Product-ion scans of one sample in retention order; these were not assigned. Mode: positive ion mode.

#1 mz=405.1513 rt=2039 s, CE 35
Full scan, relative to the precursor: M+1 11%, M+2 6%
219.0161[12]
274.7701[16]
281.1101[17]
284.8175[21]
291.1646[13]
298.2774[16]
331.2760[26]
339.1957[13]
357.1555[13]
358.7680[48]
361.2656[14]
368.0853[27]
369.2669[24]
375.3390[13]
385.2008[100]
386.8507[91]
388.8626[11]
396.1204[21]

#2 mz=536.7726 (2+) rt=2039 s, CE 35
296.2803[8]
349.7268[11]
353.3098[6]
355.5284[7]
356.3330[15]
374.3474[22]
375.1514[7]
470.2101[7]
486.2289[20]
494.8012[100]
501.0262[15]
509.7744[69]
510.3930[6]
518.0220[34]
518.9345[58]
520.4252[15]
527.9193[7]
665.5621[10]

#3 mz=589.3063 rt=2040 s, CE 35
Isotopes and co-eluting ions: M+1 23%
278.1866[7]
312.1127[13]
427.3004[10]
499.3626[9]
535.3761[30]
553.3347[46]
562.5314[5]
571.4170[100]
572.4728[4]

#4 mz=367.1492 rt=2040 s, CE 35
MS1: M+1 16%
144.0205[5]
188.1289[7]
202.2063[5]
205.1215[10]
229.0435[49]
230.0931[12]
247.1628[100]
254.0572[7]
271.1716[32]
276.0646[21]
296.1512[9]
301.1859[6]
313.2104[15]
314.1390[6]
331.1226[36]
332.2045[8]
349.1517[48]
350.1566[34]

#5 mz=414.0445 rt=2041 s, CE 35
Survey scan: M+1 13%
294.0959[12]
305.8396[4]
324.1097[100]
359.8040[5]
368.0466[6]
396.1460[29]
405.1298[9]

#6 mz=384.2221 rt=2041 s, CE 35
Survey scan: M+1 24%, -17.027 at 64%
204.9141[51]
222.1244[9]
253.2286[7]
284.8796[11]
294.2397[19]
295.0682[5]
303.0939[12]
310.3120[7]
340.3274[18]
343.0030[13]
348.9686[64]
350.8047[9]
362.3611[6]
363.2640[6]
366.1632[100]
367.0787[57]
374.8644[16]
376.4468[7]

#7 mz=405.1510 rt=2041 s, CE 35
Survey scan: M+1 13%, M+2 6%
209.1680[19]
219.0542[44]
243.1208[21]
261.0793[13]
285.2638[24]
315.0984[23]
323.7515[9]
345.1552[9]
358.7651[34]
361.1593[12]
362.8004[15]
369.2465[14]
377.3799[14]
385.1660[47]
386.8891[100]
392.7148[25]
395.1047[8]
395.9764[8]

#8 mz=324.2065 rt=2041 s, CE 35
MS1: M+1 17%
268.1860[100]
306.1919[5]

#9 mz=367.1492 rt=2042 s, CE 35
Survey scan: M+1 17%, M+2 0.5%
188.0933[8]
202.1346[8]
205.1216[12]
215.0965[5]
229.0849[52]
230.1167[13]
247.1271[100]
254.0605[9]
271.1739[38]
276.1888[18]
296.2093[10]
301.1916[6]
313.1485[17]
314.1307[5]
331.2399[38]
332.2227[7]
349.1043[54]
350.1753[30]

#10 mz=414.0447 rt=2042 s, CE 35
294.0841[13]
305.9830[5]
324.0215[100]
395.4079[9]
396.0444[24]

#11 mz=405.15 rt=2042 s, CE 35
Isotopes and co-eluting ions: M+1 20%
154.0403[9]
209.0152[7]
219.0833[7]
227.2278[5]
243.0203[14]
296.9717[6]
314.9735[17]
345.0628[7]
351.3068[16]
356.2971[5]
362.6993[12]
367.2315[7]
369.2946[7]
379.4460[5]
385.0771[52]
387.1416[100]
388.1342[5]
396.1443[39]

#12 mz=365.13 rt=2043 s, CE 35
229.1559[8]
247.1425[33]
292.1612[5]
329.1665[15]
347.2123[100]

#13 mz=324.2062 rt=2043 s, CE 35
233.9980[4]
268.1972[100]
306.1440[7]

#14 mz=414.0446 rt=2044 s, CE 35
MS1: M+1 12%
294.0512[13]
323.9929[100]
395.2982[4]
396.1507[16]

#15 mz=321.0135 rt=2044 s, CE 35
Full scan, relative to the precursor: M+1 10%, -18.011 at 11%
171.0173[13]
182.9326[13]
184.0086[38]
200.9748[5]
225.2875[5]
226.1490[8]
250.1858[4]
267.1944[6]
268.1490[17]
285.1484[13]
286.2657[27]
302.2351[14]
303.2019[89]
304.1576[100]

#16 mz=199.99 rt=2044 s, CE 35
158.8382[100]
191.0412[11]

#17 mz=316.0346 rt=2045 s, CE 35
115.9322[7]
176.0790[7]
188.9803[10]
207.0714[8]
216.1613[100]
225.2206[24]
230.0319[7]
235.1464[6]
242.2219[7]
253.1204[9]
255.9152[13]
269.9221[22]
274.7599[30]
280.2253[10]
297.1749[29]
298.2783[40]
299.0742[7]
307.2973[7]

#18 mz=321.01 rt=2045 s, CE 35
159.0927[6]
171.1427[13]
183.1482[6]
184.0714[32]
207.9466[5]
225.0578[6]
226.1464[21]
250.1906[9]
267.2619[7]
268.1899[8]
275.9268[5]
277.2933[8]
285.3397[35]
286.1441[35]
302.2088[22]
303.1208[100]
304.2040[74]
312.3167[5]

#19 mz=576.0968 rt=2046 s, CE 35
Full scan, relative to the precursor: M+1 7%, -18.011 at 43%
288.1913[6]
369.3245[6]
395.0438[14]
396.1193[10]
485.5440[31]
494.2241[11]
503.8203[10]
515.3072[8]
533.2177[6]
539.4405[14]
540.4616[19]
547.2918[7]
557.3272[68]
558.2662[100]
562.7131[11]
563.6098[8]
564.3972[13]
567.1332[26]

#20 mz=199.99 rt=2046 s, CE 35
153.9374[5]
155.0422[13]
158.8275[60]
170.1054[13]
181.9807[30]
182.8883[8]
191.0426[100]

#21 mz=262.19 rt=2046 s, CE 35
121.1366[8]
148.9607[6]
151.1649[35]
152.0887[10]
162.1066[11]
175.1130[7]
189.0099[24]
190.1512[80]
191.0618[18]
203.1360[7]
215.0797[7]
216.2110[9]
217.1899[100]
217.8414[7]
226.0894[11]
234.1373[11]
244.0543[49]
245.0779[8]

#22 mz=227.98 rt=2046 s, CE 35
135.0812[7]
183.1384[13]
184.1227[5]
186.9323[100]
192.0694[7]
200.0967[20]
209.0943[7]
210.0104[21]
210.9224[5]
218.9385[24]

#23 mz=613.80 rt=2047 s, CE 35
325.3482[10]
355.1589[10]
367.9433[7]
433.2065[22]
452.1489[37]
468.7302[13]
488.3884[10]
499.4316[7]
516.8524[7]
532.4086[7]
545.3458[7]
561.4556[8]
569.5245[9]
577.2440[12]
578.5671[10]
584.1094[9]
595.2914[100]
596.2496[47]

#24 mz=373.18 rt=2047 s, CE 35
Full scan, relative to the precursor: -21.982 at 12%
193.0069[8]
195.1122[32]
201.0295[40]
203.1915[22]
211.1467[13]
234.1670[4]
258.1732[7]
279.3435[6]
283.3112[100]
287.1783[6]
310.2134[7]
313.2703[6]
354.6925[9]
355.3195[71]
356.3575[15]
363.9457[21]

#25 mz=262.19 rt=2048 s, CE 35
98.9605[4]
100.0739[6]
151.0296[16]
152.9415[4]
175.0196[15]
176.0968[9]
177.1377[17]
189.1491[6]
190.1536[72]
204.1511[19]
217.1866[81]
244.1439[100]
245.0544[35]
247.0470[12]

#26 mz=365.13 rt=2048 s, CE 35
229.2240[7]
247.1423[31]
292.0894[6]
329.1701[13]
347.1320[100]

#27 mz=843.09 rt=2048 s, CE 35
441.9741[8]
474.5074[11]
644.3280[11]
677.3528[10]
681.3525[10]
752.6479[13]
798.4465[12]
806.3340[11]
816.5057[31]
820.0347[58]
820.6618[16]
823.4633[45]
824.5541[19]
825.3190[20]
830.8497[87]
831.6046[76]
832.4740[19]
833.3511[100]

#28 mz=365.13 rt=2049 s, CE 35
229.1732[13]
247.1064[34]
292.1958[5]
329.1861[13]
347.1338[100]
348.1570[4]

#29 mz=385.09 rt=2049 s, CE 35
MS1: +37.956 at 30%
259.0366[8]
262.8644[4]
264.8735[5]
271.8915[5]
276.9531[29]
295.0190[69]
302.3371[7]
324.3554[7]
325.0735[42]
331.1364[5]
337.0392[8]
348.9810[40]
352.9001[5]
357.2622[6]
366.1665[16]
367.1081[100]
369.9901[21]
375.9300[9]

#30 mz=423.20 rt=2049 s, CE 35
372.8482[8]
378.7918[6]
381.3017[63]
387.6819[26]
405.4872[100]
414.2438[74]

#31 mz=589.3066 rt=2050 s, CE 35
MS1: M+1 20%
312.1693[12]
427.4503[6]
535.3978[28]
553.3170[40]
562.9881[5]
571.2870[100]
575.2968[5]

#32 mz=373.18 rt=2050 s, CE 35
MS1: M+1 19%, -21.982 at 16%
193.1529[12]
195.1594[20]
201.0399[28]
203.1146[14]
211.1711[14]
283.2173[100]
313.2857[6]
355.1902[68]
356.2801[6]
363.9922[12]

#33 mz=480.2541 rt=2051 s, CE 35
318.2874[5]
396.2999[55]
426.1806[13]
444.2452[11]
462.1729[100]
463.3514[5]

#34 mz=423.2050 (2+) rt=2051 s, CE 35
333.4070[5]
372.9184[20]
381.5440[54]
387.7844[23]
396.3036[53]
397.0933[13]
403.3515[5]
405.5156[100]
406.3401[12]
414.2955[76]
666.5753[8]

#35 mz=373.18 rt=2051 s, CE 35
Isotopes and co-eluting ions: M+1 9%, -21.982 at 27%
193.1066[5]
195.0129[35]
200.9444[29]
203.0605[19]
211.1680[12]
283.0716[100]
313.1894[6]
327.3100[8]
337.2622[7]
355.2444[80]
356.2187[9]
363.9076[14]

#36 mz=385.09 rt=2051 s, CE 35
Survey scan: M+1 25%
258.9833[9]
264.8989[6]
276.9363[35]
294.9759[62]
302.2607[5]
325.1540[52]
336.9775[5]
339.1234[5]
349.0067[47]
366.9564[100]
368.1506[6]
375.7596[4]

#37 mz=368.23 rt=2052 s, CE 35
206.0891[9]
228.9604[10]
230.1105[59]
231.0779[8]
247.1001[25]
248.1404[100]
255.1732[8]
272.0302[49]
277.1400[24]
297.1999[9]
302.2572[11]
314.2501[20]
315.2161[9]
322.1238[8]
332.1804[47]
333.1800[11]
350.1427[96]
351.1559[48]

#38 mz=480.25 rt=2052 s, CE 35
318.2684[6]
396.2808[55]
408.2255[5]
426.3197[20]
444.3134[12]
462.2090[100]

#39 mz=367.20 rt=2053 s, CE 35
202.1393[7]
205.0273[18]
215.1334[8]
229.0723[56]
230.1906[13]
247.0375[100]
254.1976[9]
258.2784[5]
271.1322[31]
276.0862[26]
296.2554[10]
301.1971[12]
313.1972[16]
314.3221[6]
331.1887[36]
332.0956[7]
349.1725[64]
350.2299[27]

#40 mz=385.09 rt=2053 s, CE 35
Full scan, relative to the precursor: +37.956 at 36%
247.0779[4]
259.1895[6]
264.9870[5]
276.9162[39]
294.9877[71]
302.2382[7]
306.8959[8]
319.0298[6]
324.9611[62]
330.8732[8]
337.0150[5]
340.3612[4]
348.9587[59]
364.7764[6]
366.3570[21]
367.0320[100]
373.7608[5]
375.9534[19]

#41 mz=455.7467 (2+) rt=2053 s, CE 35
200.0773[17]
227.9708[30]
327.2922[12]
413.8627[12]
419.2419[4]
428.8481[29]
437.5398[32]
438.5493[22]
446.8829[55]
584.3743[17]
629.2508[4]
665.4644[26]
666.5217[6]
683.4294[100]
684.4684[18]

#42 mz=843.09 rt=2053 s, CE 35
645.9058[14]
662.1157[15]
680.1403[11]
705.2192[8]
739.6436[10]
753.2452[14]
758.4589[8]
792.9821[13]
807.3605[14]
811.9223[7]
816.0819[10]
820.1125[9]
824.4787[47]
825.4349[32]
829.0623[45]
829.7858[11]
831.3494[100]
833.0767[81]

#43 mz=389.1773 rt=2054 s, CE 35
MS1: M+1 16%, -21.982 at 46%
227.1662[100]
228.2421[4]
269.2823[7]
299.2245[56]
300.2137[4]
329.1944[38]
341.1522[8]
371.1967[53]
372.3592[4]
380.0462[5]

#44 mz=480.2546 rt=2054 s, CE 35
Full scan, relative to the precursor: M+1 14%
396.2850[50]
426.2322[18]
444.3864[7]
462.2619[100]

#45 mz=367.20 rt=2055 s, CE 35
188.1189[8]
202.0601[6]
204.9345[21]
215.2367[7]
229.0972[48]
230.1443[10]
247.1185[100]
254.0862[7]
271.1902[32]
276.1167[24]
296.1196[8]
301.1342[9]
313.1384[11]
314.1351[5]
331.1431[35]
332.2674[9]
349.1223[72]
350.1904[31]

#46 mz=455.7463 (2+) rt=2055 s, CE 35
200.1971[25]
228.0399[36]
229.1557[5]
293.2711[5]
327.3359[11]
413.8758[24]
428.8041[26]
429.4549[7]
437.2102[11]
438.0391[32]
446.8815[62]
584.5292[18]
629.4197[6]
647.3738[6]
665.4627[20]
666.5273[5]
683.4105[100]
684.5200[12]

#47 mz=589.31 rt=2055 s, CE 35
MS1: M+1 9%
312.0881[8]
427.1818[11]
517.3776[4]
535.3151[21]
553.2503[55]
571.2891[100]
572.2495[5]

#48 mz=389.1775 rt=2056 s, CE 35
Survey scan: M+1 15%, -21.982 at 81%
227.1954[100]
228.0797[5]
269.2245[9]
299.2554[62]
300.2734[4]
329.2483[41]
341.2388[6]
371.2437[38]
372.1545[8]
379.8722[5]

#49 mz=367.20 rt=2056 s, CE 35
187.0173[14]
202.0116[9]
204.9428[21]
215.1949[8]
229.1588[53]
230.1839[11]
247.0243[100]
254.1895[8]
258.0700[6]
271.2000[35]
276.0826[25]
296.2686[11]
313.2035[16]
314.2052[9]
331.1666[39]
332.2194[9]
349.1079[81]
350.2512[48]

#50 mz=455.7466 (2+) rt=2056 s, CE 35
200.0642[16]
227.9827[44]
327.3488[9]
364.9974[11]
365.7153[9]
399.1383[6]
413.8403[45]
419.0844[8]
425.3456[13]
428.7738[54]
437.5129[25]
438.2169[26]
446.8498[74]
584.2900[11]
665.4540[33]
666.4576[9]
683.3734[100]
684.3699[22]

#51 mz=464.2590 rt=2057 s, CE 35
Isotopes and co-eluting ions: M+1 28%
284.2928[6]
285.2239[8]
302.1572[7]
303.2633[8]
380.2266[71]
392.2651[9]
410.2219[27]
428.0927[13]
446.1566[100]
447.3554[12]

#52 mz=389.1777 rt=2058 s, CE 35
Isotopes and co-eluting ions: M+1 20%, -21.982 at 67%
227.1148[100]
269.1662[7]
299.1584[63]
329.2944[37]
341.1760[8]
371.3298[41]

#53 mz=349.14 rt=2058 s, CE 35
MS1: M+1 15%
210.1018[8]
276.1725[9]
331.2598[100]

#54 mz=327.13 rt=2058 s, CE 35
201.1023[100]
227.2015[7]
239.1275[8]
244.1549[18]
253.0663[4]
254.1833[12]
256.1731[5]
267.0170[6]
281.1599[9]
284.1576[5]
291.0314[5]
299.2684[9]
309.2497[30]

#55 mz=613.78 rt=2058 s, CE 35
433.4460[12]
434.2228[12]
451.2604[35]
452.4075[22]
482.0461[12]
495.1605[11]
532.2390[22]
533.8264[18]
535.3951[11]
552.5616[14]
559.0628[53]
560.0522[21]
570.2758[13]
577.2842[47]
578.5961[22]
595.2524[100]
596.3038[39]
601.2334[29]

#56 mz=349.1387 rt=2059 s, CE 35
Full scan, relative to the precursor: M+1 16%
210.1345[10]
276.1923[8]
331.1718[100]

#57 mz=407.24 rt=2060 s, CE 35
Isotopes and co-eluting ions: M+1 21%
323.2191[42]
371.1525[56]
389.1685[100]

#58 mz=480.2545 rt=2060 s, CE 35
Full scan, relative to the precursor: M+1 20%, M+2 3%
319.1498[9]
396.2260[6]
397.2632[63]
409.2726[4]
427.2815[15]
445.2125[16]
462.4759[15]
463.2241[100]

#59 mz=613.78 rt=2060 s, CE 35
310.1777[17]
406.3556[13]
414.2975[14]
433.2089[23]
434.1313[15]
451.2976[26]
452.3311[9]
512.0192[25]
522.5579[9]
551.3275[12]
570.6964[8]
571.5757[24]
574.7753[12]
577.5482[29]
578.2344[33]
595.3007[100]
596.2993[31]
604.2399[17]

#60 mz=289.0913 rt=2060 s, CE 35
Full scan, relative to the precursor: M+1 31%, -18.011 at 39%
126.9731[20]
145.0202[8]
153.0095[5]
164.9182[6]
198.8559[11]
201.0811[4]
204.2574[5]
211.1423[6]
223.0484[12]
229.1984[5]
241.2675[9]
243.0634[12]
253.0745[25]
261.2028[5]
271.0931[100]
272.2201[6]
280.0941[15]
281.1686[4]

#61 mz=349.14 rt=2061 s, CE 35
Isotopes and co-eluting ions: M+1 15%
210.0882[8]
276.1778[4]
331.1407[100]

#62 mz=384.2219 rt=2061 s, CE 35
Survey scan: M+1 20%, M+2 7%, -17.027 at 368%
221.7707[6]
238.1544[9]
253.8757[13]
258.0825[7]
294.3024[12]
307.1229[6]
320.0621[12]
324.8407[6]
329.9615[25]
331.2181[32]
338.1245[12]
341.3471[7]
342.9572[13]
349.2741[32]
354.0255[6]
366.0586[100]
367.1095[97]
374.7397[52]

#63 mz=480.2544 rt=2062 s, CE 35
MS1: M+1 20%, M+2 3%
396.2628[9]
397.2524[54]
427.3734[20]
445.1856[17]
462.3415[14]
463.2599[100]

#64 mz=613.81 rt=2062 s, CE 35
404.2471[8]
433.2392[8]
434.0638[13]
451.0194[8]
452.2595[9]
484.8377[12]
488.2764[11]
493.4308[10]
524.2459[14]
559.2640[8]
569.4049[13]
570.3008[8]
577.5895[12]
584.4007[8]
586.1780[18]
586.8683[21]
595.3454[100]
596.2646[60]

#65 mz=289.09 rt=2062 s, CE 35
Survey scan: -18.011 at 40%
126.9252[25]
144.8720[10]
168.9975[16]
180.8824[5]
199.0499[6]
200.0543[12]
211.1422[7]
223.0244[11]
225.0424[5]
229.1742[7]
235.0155[8]
240.8778[6]
243.1608[5]
246.9749[6]
253.1799[38]
261.0851[8]
271.0573[100]
280.1602[16]

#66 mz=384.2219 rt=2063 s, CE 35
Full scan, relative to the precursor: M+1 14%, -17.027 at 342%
175.1994[5]
222.0722[14]
254.9580[22]
295.2993[9]
297.3132[10]
313.7771[14]
324.2143[8]
338.1436[8]
339.1241[12]
340.1660[8]
348.0654[7]
348.9102[28]
356.1059[8]
366.0810[100]
367.1100[64]
370.0536[8]
371.8443[12]
374.8119[14]

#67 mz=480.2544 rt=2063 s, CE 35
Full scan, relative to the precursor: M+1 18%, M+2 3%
396.4005[22]
397.3721[48]
426.4399[6]
427.3923[20]
444.3181[6]
445.3300[18]
462.2693[37]
463.2858[100]

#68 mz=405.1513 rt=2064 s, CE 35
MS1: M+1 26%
176.2072[9]
273.2728[12]
282.0088[10]
282.7531[22]
303.3311[13]
315.1185[24]
323.0697[10]
333.0652[11]
341.3463[10]
343.2684[13]
344.9897[16]
362.2943[14]
369.0925[40]
385.0701[58]
386.6623[21]
387.3175[100]
395.8264[83]
396.4784[27]

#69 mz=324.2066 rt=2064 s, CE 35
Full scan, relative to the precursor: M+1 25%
268.1701[100]
306.2447[6]

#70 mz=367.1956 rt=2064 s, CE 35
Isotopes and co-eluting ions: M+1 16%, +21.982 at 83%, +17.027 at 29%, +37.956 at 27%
152.9133[12]
186.9739[10]
188.1330[16]
204.9531[39]
205.8974[14]
230.2532[25]
247.1080[7]
248.1153[44]
272.2460[16]
301.9731[9]
314.1441[9]
315.1879[13]
322.3185[10]
327.2115[11]
332.2267[32]
332.9547[17]
350.2318[100]
351.3052[21]

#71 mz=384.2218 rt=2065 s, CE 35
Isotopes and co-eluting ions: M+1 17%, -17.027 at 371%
152.1143[8]
204.9305[26]
222.2141[8]
294.2674[23]
295.2857[7]
310.2247[9]
313.0361[17]
325.3222[16]
331.0905[33]
338.1528[11]
339.2795[7]
343.3939[8]
347.9080[6]
348.9280[78]
366.1866[65]
366.9274[100]
374.8180[26]
375.7314[8]

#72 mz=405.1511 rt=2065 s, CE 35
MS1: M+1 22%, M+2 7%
236.2940[8]
243.2481[7]
285.1910[10]
292.9684[6]
296.9777[10]
330.1198[6]
337.6791[9]
339.2090[6]
341.3643[14]
347.6602[9]
360.1920[13]
361.4129[9]
363.3583[7]
368.9445[10]
385.0208[50]
387.0227[100]
388.1488[13]
395.8202[56]

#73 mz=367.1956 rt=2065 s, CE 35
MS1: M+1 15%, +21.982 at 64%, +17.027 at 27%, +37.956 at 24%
170.0128[5]
187.0160[24]
188.1508[30]
205.9899[22]
236.0256[12]
247.1125[6]
248.0776[14]
272.2155[20]
275.9634[12]
297.0767[14]
306.2578[6]
318.7827[5]
333.2744[5]
336.1732[6]
345.0732[7]
350.0772[100]
351.0684[9]
351.7846[4]

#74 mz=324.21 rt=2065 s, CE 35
268.2104[100]
306.1350[7]

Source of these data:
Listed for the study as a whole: food metagenome, blank sample
Instrument: LTQ-FT (Thermo Fisher Scientific)
Sample: organism: food metagenome; food: Honey
Dataset: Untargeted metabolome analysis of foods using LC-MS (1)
